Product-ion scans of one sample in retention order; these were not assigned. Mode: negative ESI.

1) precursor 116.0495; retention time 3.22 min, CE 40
strong (>30%): 116.0498 99.9248
medium (5-30%): 73.0283 100.9256
weak (<5%): 60.9536 100.9019

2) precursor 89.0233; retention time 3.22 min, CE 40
strong (>30%): 89.0233
weak (<5%): 71.0129 87.0077

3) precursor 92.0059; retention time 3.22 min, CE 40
strong (>30%): 68.9122

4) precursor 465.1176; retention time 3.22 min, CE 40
strong (>30%): 465.1177 147.9650
medium (5-30%): 261.0284 279.0377 129.9541 148.9667 185.0038 303.1014 149.9811 116.0479 280.0416

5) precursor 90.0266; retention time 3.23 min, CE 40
strong (>30%): 90.0268
medium (5-30%): 52.6208 63.2026 54.4749

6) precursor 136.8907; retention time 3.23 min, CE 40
strong (>30%): 136.8908 110.9250
medium (5-30%): 94.9298
weak (<5%): 99.9249 100.1155

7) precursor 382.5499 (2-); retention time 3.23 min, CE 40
strong (>30%): 78.9579 134.0462
medium (5-30%): 303.0922 158.9258 686.1411 213.3392 206.0672 315.0207 213.3786 135.0484 339.0808 382.5450 353.8797 54.5009 357.0916 459.5504 542.4232 101.4411 162.0774
weak (<5%): 75.0577 245.3314

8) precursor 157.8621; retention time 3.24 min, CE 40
strong (>30%): 130.9826 102.9875
medium (5-30%): 157.8620 86.9929 114.9876 125.8717 131.9843 122.8931
weak (<5%): 70.9976 115.9194 127.8694 100.9321 103.9884 141.8676

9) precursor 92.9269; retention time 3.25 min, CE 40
strong (>30%): 92.9271
medium (5-30%): 58.4855 52.7097 69.9701

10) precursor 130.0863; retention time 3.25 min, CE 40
strong (>30%): 130.0861
medium (5-30%): 102.9880 88.0395 120.1282 112.0380

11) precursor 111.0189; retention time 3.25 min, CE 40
strong (>30%): 111.0188
medium (5-30%): 80.0765 52.3788

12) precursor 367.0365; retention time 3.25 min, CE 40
strong (>30%): 57.9745 331.0614
medium (5-30%): 259.2145 234.0808 111.0863

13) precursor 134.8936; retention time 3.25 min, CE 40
strong (>30%): 134.8937 92.0242
weak (<5%): 99.9246 65.0132 133.0148 108.9317 64.8949

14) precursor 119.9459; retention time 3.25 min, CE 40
strong (>30%): 61.9873
medium (5-30%): 92.9579 80.1526

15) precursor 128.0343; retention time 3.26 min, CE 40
strong (>30%): 128.0344
medium (5-30%): 88.0397

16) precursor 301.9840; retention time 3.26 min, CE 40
strong (>30%): 301.9840 147.9649 217.9861 220.0021 238.0121
medium (5-30%): 129.9541 192.0064 149.9623 101.9594 218.9876 273.9886 240.0098 131.9504 267.0945 165.9300 239.0122 147.9400 92.9584 275.9876 148.9661 284.1247 221.9974
weak (<5%): 130.0852 147.9915 110.9245 74.0987 110.9836

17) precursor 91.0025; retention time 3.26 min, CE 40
strong (>30%): 75.2672 50.8685 60.0066

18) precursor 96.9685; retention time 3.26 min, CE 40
strong (>30%): 78.9580
medium (5-30%): 79.9563

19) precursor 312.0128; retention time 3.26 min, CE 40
strong (>30%): 157.9938 312.0137 139.9830
medium (5-30%): 220.0034 111.9877 158.9943 238.0111 217.9864 198.0330 83.9930 181.0054 95.9928 284.0194 125.0162 159.9910 230.0302 129.9983
weak (<5%): 200.0254 192.0054 102.9867 162.0544 221.0027 218.9897

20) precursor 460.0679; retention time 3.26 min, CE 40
strong (>30%): 460.0711 147.9650
medium (5-30%): 129.9537 279.0396 261.0282 149.9595 217.9854 185.0065 219.9964

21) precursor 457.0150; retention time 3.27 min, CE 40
strong (>30%): 457.0153
medium (5-30%): 217.9869 219.9913 147.9653 149.9612 221.9973 238.0110 129.9541
weak (<5%): 330.9920 240.0093 131.9504 192.0063 275.9913 198.0319 194.0035 185.0027 331.9950 148.9667 72.0083 230.0262 344.0844 137.9395 127.9102 135.9383 181.0040 220.9949

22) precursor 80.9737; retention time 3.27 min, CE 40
strong (>30%): 53.0859

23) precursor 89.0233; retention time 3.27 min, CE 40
strong (>30%): 89.0233
weak (<5%): 71.0125 87.0080

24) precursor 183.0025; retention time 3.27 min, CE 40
strong (>30%): 183.0027 139.0120

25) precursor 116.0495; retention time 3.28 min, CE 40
strong (>30%): 99.9247 116.0496
medium (5-30%): 100.9249 73.0285

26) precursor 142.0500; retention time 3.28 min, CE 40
strong (>30%): 84.0446 112.0401
medium (5-30%): 53.9591 54.0634

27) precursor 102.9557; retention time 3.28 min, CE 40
strong (>30%): 81.0592 98.1003 80.0678 75.8723 50.0204 50.0255 73.1081 49.9999

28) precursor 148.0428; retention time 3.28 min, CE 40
strong (>30%): 120.9538
medium (5-30%): 104.9594 86.7455 54.4877 82.8542 67.4435 52.5820 59.7334

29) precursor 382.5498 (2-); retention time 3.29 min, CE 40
strong (>30%): 78.9579 134.0464
medium (5-30%): 382.5479 686.1434 303.0812 339.0815 158.9246 315.0209 348.3910 109.3814 78.5180

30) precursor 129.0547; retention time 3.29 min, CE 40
strong (>30%): 88.0395 50.6918

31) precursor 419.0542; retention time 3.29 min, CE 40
strong (>30%): 198.0323 419.0503
medium (5-30%): 181.0060 72.0084 125.0144 303.1174 199.0359 200.0291 407.8050 195.1383 108.0970 144.1163

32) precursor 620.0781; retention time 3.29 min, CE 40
strong (>30%): 620.0772
medium (5-30%): 185.0047 198.0325 72.0079 181.0054 257.0418 357.8602 183.0034

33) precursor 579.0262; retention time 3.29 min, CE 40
strong (>30%): 78.9581 158.9249 402.9973 579.0272
medium (5-30%): 111.0185 96.9680 323.0305 254.9912 303.0895 571.0693 118.9338 141.9206 101.1023

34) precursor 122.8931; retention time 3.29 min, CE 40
strong (>30%): 122.8934
medium (5-30%): 95.0130 95.0331 94.0289 81.8715

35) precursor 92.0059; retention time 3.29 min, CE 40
strong (>30%): 69.5785 52.7668

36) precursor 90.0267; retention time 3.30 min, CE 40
strong (>30%): 90.0267
medium (5-30%): 50.6740

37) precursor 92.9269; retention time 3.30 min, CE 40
strong (>30%): 92.9269
medium (5-30%): 54.7109

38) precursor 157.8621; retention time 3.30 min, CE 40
strong (>30%): 130.9827 157.8622
medium (5-30%): 102.9877 125.8723 86.9927 114.9876 70.9978 116.0700 127.8698 115.9195 122.8939 131.9845 100.9330
weak (<5%): 130.9494

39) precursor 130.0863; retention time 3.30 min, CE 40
strong (>30%): 130.0857
medium (5-30%): 88.0394 102.9875 69.3795

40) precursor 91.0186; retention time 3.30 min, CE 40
strong (>30%): 74.3109 76.6433

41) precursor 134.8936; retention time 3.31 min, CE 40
strong (>30%): 134.8937
medium (5-30%): 92.0243
weak (<5%): 99.9246 65.0133

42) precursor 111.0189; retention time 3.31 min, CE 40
strong (>30%): 111.0194
medium (5-30%): 95.7348 101.3691 99.1697

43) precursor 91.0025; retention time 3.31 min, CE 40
strong (>30%): 91.0275 90.9329

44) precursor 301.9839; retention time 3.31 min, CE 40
strong (>30%): 301.9841 147.9648 217.9857 220.0030 238.0119
medium (5-30%): 129.9540 149.9617 192.0056 101.9592 218.9890 273.9883 92.9586 148.9660 239.0139 240.0076
weak (<5%): 221.9985 131.9531 255.9826 147.9924 110.0239 198.0301 187.8264

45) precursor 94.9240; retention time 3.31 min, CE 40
strong (>30%): 78.9580
medium (5-30%): 94.9240 79.9564

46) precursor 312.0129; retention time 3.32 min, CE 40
strong (>30%): 157.9938 312.0135
medium (5-30%): 139.9831 111.9874 158.9955 217.9859 220.0007 238.0127 83.9930 198.0326 129.9992 284.0172 125.0156 159.9926
weak (<5%): 215.0717 158.0237 303.1070 181.0052 218.9900 192.0053 140.9835 102.9877 230.0315 95.9935 72.0078

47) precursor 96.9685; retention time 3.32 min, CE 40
strong (>30%): 78.9579
medium (5-30%): 79.9561

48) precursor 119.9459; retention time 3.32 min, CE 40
strong (>30%): 61.9874
medium (5-30%): 61.9943 92.9582 85.4761

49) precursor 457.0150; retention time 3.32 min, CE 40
strong (>30%): 457.0149
medium (5-30%): 219.9872 147.9642 217.9845 149.9620 303.0626 221.9958 129.9533
weak (<5%): 303.1420 198.0336 238.0119 240.0103 131.9510 181.0051 331.9884 330.9918

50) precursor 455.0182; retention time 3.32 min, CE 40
strong (>30%): 455.0174
medium (5-30%): 217.9852 147.9650 220.0002 238.0129 129.9543 328.9965 192.0055
weak (<5%): 218.9890 196.1144 185.0046 215.8311 74.9823

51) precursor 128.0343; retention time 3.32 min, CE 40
strong (>30%): 128.0339
medium (5-30%): 88.7824 94.9715

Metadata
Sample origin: Homo sapiens
MS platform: Thermo Q Exactive HF-X Orbitrap
Preparation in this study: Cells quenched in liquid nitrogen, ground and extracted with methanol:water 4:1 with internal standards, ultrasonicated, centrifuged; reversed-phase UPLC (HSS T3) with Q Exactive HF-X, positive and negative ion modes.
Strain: SNU-668 Erastin-resistant
Genotype: non-targeting control shRNA
Method: negative ion mode
Material: gastric cancer cells
Sample: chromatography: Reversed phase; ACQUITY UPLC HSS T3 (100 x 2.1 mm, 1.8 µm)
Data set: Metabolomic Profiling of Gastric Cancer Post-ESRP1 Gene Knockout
